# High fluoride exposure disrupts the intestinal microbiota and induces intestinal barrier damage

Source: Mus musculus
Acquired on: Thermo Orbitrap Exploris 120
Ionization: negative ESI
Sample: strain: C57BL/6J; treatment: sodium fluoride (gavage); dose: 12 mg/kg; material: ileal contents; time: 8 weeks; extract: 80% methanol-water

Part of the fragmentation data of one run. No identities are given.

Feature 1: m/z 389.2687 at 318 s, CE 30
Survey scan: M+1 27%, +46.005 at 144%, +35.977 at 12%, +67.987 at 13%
**strong (> 15 %)** 389.2683
**weak (≤ 15 %)** 389.4011	389.1380

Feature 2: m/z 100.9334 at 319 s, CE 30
**strong (> 15 %)** 100.9333
**weak (≤ 15 %)** 101.0243	99.9257

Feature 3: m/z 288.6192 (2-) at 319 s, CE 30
**strong (> 15 %)** 288.6189
**weak (≤ 15 %)** 481.2854	480.2792	255.6066	226.2641	176.8593	96.9601	85.6903

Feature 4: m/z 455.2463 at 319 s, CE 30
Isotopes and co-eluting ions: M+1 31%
**strong (> 15 %)** 455.2450
**weak (≤ 15 %)** 449.1432	409.2870	408.2809	227.2015	199.0010	174.8639	160.9194	116.9278	100.9333	96.9599

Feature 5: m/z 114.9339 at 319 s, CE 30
**strong (> 15 %)** 114.9338
**weak (≤ 15 %)** 99.9257	97.9311

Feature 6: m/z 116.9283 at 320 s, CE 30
**strong (> 15 %)** 116.9282
**weak (≤ 15 %)** 99.9256	73.0294

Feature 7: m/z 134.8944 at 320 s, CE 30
**strong (> 15 %)** 134.8943
**weak (≤ 15 %)** 134.9218	134.8662

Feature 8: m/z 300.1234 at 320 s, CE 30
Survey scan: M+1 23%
**strong (> 15 %)** 300.1233
**weak (≤ 15 %)** 200.8515	199.8504	187.9417	154.0813	149.0968	138.0193	136.8914	134.8945	74.9139

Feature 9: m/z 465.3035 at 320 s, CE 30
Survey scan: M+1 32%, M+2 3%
**strong (> 15 %)** 465.3027
**weak (≤ 15 %)** 96.9599

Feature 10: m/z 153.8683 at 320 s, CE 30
**strong (> 15 %)** 153.8683

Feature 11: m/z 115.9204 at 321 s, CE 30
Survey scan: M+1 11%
**strong (> 15 %)** 115.9204
**weak (≤ 15 %)** 99.9256

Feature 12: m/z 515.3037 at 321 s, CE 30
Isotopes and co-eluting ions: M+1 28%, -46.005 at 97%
**strong (> 15 %)** 515.3018
**weak (≤ 15 %)** 469.2946
